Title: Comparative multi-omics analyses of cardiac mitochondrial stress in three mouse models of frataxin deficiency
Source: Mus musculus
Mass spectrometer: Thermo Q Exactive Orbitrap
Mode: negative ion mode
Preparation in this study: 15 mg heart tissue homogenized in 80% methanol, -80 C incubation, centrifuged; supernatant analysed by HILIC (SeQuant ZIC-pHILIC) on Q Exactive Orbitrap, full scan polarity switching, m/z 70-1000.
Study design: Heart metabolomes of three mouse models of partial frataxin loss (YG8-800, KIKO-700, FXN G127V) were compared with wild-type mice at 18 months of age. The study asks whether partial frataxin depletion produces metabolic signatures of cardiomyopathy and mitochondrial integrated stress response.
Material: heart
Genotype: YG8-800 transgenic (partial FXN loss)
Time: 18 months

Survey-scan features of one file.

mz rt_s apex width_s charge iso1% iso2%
202.072 695 2.1e4 6 - - -
302.055 696 1.2e5 10 - - -
573.128 696 1.1e5 8 - - -
114.936 696 1.1e5 171 - - -
201.981 696 6.5e4 16 - - -
126.056 696 5.8e4 21 - - -
359.044 696 5.8e4 12 - - -
268.050 696 5.2e4 5 - - -
171.139 696 4.8e4 451 - - -
156.998 696 4.7e4 49 - - -
150.000 696 4.7e4 6 - - -
79.956 696 4.4e4 8 - - -
71.517 696 4.0e4 7 - - -
185.057 696 3.7e4 10 - - -
537.073 696 3.1e4 6 - - -
112.988 696 3.0e4 37 - - -
269.088 697 7.0e4 10 - - -
468.011 697 5.4e4 8 - - -
633.122 697 5.3e4 12 - - -
556.155 697 3.8e4 7 - - -
118.005 697 2.5e4 24 - - -
126.905 697 2.4e4 19 - - -
294.083 699 1.7e5 9 - - -
634.153 699 8.3e4 7 - - -
173.045 699 8.1e4 54 - - -
372.971 699 5.3e4 25 - - -
124.052 699 3.6e4 39 - - -
202.036 699 3.3e4 9 - - -
434.124 699 2.8e4 9 - - -
95.976 699 2.6e4 30 - - -
182.009 699 2.4e4 12 - - -
323.047 700 9.8e4 7 - - -
441.079 700 6.5e4 7 - - -
179.997 700 6.0e4 38 - - -
220.028 700 4.3e4 9 - - -
250.031 700 4.1e4 6 - - -
119.038 700 3.2e4 23 - - -
368.063 700 3.2e4 7 - - -
207.008 700 2.6e4 56 - - -
402.125 701 9.3e4 7 - - -
198.008 701 5.2e4 30 - - -
131.046 701 2.8e4 43 - - -
159.041 701 2.8e4 7 - - -
123.028 701 2.2e4 16 - - -
137.010 701 2.1e4 10 - - -
158.127 701 2.0e4 24 - - -
547.121 702 2.3e5 10 1 19 -
170.046 702 1.6e5 17 - - -
132.069 702 1.4e5 9 - - -
620.137 702 1.0e5 7 - - -
383.972 702 5.3e4 15 - - -
642.119 702 4.2e4 6 - - -
294.993 702 3.9e4 25 - - -
271.105 702 3.5e4 50 - - -
456.085 702 3.3e4 5 - - -
144.045 702 3.0e4 47 - - -
142.998 702 2.6e4 11 - - -
132.019 702 2.1e4 7 - - -
788.089 703 1.2e5 12 1 28 -
309.031 703 1.1e5 10 - - -
487.100 703 9.2e4 10 - - -
501.075 703 8.4e4 11 - - -
251.052 703 8.0e4 25 - - -
132.038 703 7.3e4 11 - - -
213.017 703 5.7e4 11 - - -
461.096 703 4.6e4 11 - - -
259.057 703 4.2e4 10 - - -
214.021 703 4.0e4 10 - - -
140.046 703 3.5e4 43 - - -
483.078 703 3.2e4 13 - - -
313.004 703 3.1e4 24 - - -
464.051 703 2.7e4 6 - - -
256.236 703 2.5e4 23 - - -
267.072 705 2.4e5 12 - - -
214.033 705 1.7e5 14 - - -
442.069 705 1.4e5 9 - - -
154.012 705 1.0e5 13 - - -
279.027 705 8.9e4 12 - - -
479.093 705 8.6e4 10 - - -
343.118 705 7.6e4 11 - - -
231.955 705 7.5e4 11 - - -
289.026 705 6.6e4 6 - - -
143.976 705 5.5e4 9 - - -
115.921 705 4.0e4 10 - - -
185.045 705 2.6e4 18 - - -
149.010 705 2.0e4 18 - - -
133.027 706 2.1e5 11 - - -
265.068 706 9.2e4 9 - - -
421.024 706 8.6e4 9 - - -
303.023 706 6.8e4 9 - - -
326.906 706 5.1e4 11 - - -
241.012 706 4.9e4 9 - - -
322.000 706 3.3e4 6 - - -
130.999 706 3.0e4 37 - - -
125.900 706 2.8e4 19 - - -
177.032 706 2.8e4 11 - - -
250.145 706 2.4e4 13 - - -
78.959 707 2.7e5 11 - - -
244.023 707 2.5e5 9 - - -
210.910 707 1.1e5 9 - - -
344.917 707 6.1e4 10 - - -
418.069 707 4.8e4 11 - - -
285.979 707 4.8e4 8 - - -
331.013 707 4.7e4 9 - - -
320.056 707 3.4e4 19 - - -
342.911 707 3.4e4 6 - - -
134.895 707 3.4e4 39 - - -
230.007 707 3.2e4 11 - - -
189.989 707 2.9e4 13 - - -
443.006 707 2.7e4 7 - - -
144.038 707 2.3e4 15 - - -
118.918 707 2.3e4 22 - - -
88.012 707 2.1e4 24 - - -
266.005 708 2.9e5 10 - - -
304.078 708 2.0e5 14 1 12 -
282.944 708 1.4e5 9 - - -
222.978 708 1.3e5 8 - - -
253.050 708 1.1e5 10 - - -
458.048 708 5.6e4 9 - - -
440.051 708 5.0e4 9 - - -
150.001 708 4.6e4 50 - - -
399.979 708 4.6e4 8 - - -
287.987 708 4.0e4 10 - - -
189.962 708 3.7e4 10 - - -
119.039 708 3.3e4 25 - - -
201.040 708 2.3e4 18 - - -
190.951 708 2.0e4 8 - - -
305.995 710 1.3e5 16 - - -
267.939 710 5.3e4 9 - - -
251.989 710 5.3e4 14 - - -
362.928 710 4.2e4 10 - - -
268.937 710 3.4e4 6 - - -
322.073 710 3.0e4 8 - - -
140.986 710 2.8e4 26 - - -
303.012 710 2.3e4 6 - - -
217.008 710 2.1e4 11 - - -
76.012 710 2.1e4 55 - - -
236.015 711 1.2e5 14 - - -
144.006 711 8.2e4 51 - - -
428.058 711 7.5e4 11 - - -
580.121 711 5.4e4 10 - - -
139.007 711 4.6e4 32 - - -
247.093 711 4.4e4 8 - - -
407.012 711 3.6e4 8 - - -
263.009 711 2.8e4 8 - - -
142.998 711 2.7e4 17 - - -
291.049 712 1.9e5 8 - - -
192.988 712 1.2e5 9 - - -
127.003 712 6.8e4 9 - - -
88.988 712 6.4e4 26 - - -
367.105 712 6.3e4 8 - - -
217.083 712 6.0e4 11 - - -
184.036 712 2.7e4 15 - - -
175.061 712 2.2e4 6 - - -
247.049 714 2.8e5 14 1 10 -
355.041 714 1.2e5 8 - - -
283.029 714 1.1e5 9 - - -
230.022 714 1.0e5 13 - - -
361.007 714 8.1e4 11 - - -
225.062 714 6.9e4 13 - - -
447.003 714 6.1e4 9 - - -
390.981 714 5.9e4 24 - - -
190.036 714 4.5e4 36 - - -
278.981 714 4.2e4 8 - - -
328.925 714 3.8e4 8 - - -
243.062 714 3.6e4 8 - - -
208.029 714 3.6e4 10 - - -
524.981 714 3.5e4 8 - - -
352.104 714 3.2e4 5 - - -
168.029 714 3.1e4 13 - - -
177.032 714 2.8e4 18 - - -
168.066 714 2.6e4 10 - - -
305.023 714 2.5e4 5 - - -
152.986 714 2.1e4 8 - - -
145.051 715 2.7e5 14 - - -
261.073 715 1.9e5 10 - - -
208.934 715 1.6e5 6 - - -
172.958 715 1.5e5 9 - - -
223.020 715 1.0e5 9 - - -
242.052 715 1.0e5 8 - - -
162.041 715 1.0e5 14 - - -
166.054 715 7.2e4 67 - - -
235.953 715 6.8e4 6 - - -
210.931 715 6.7e4 6 - - -
406.902 715 3.3e4 6 - - -
181.009 715 3.2e4 9 - - -
187.061 715 3.0e4 22 - - -
228.049 715 2.6e4 5 - - -
329.052 715 2.5e4 5 - - -
267.012 715 2.5e4 5 - - -
159.041 715 2.3e4 8 - - -
116.929 716 1.3e5 11 - - -
195.906 716 6.8e4 17 - - -
217.119 716 5.3e4 10 - - -
189.040 716 5.2e4 31 - - -
116.972 716 4.4e4 10 - - -
364.985 716 4.3e4 6 - - -
297.973 716 3.9e4 5 - - -
233.078 716 3.1e4 13 - - -
178.973 716 3.1e4 6 - - -
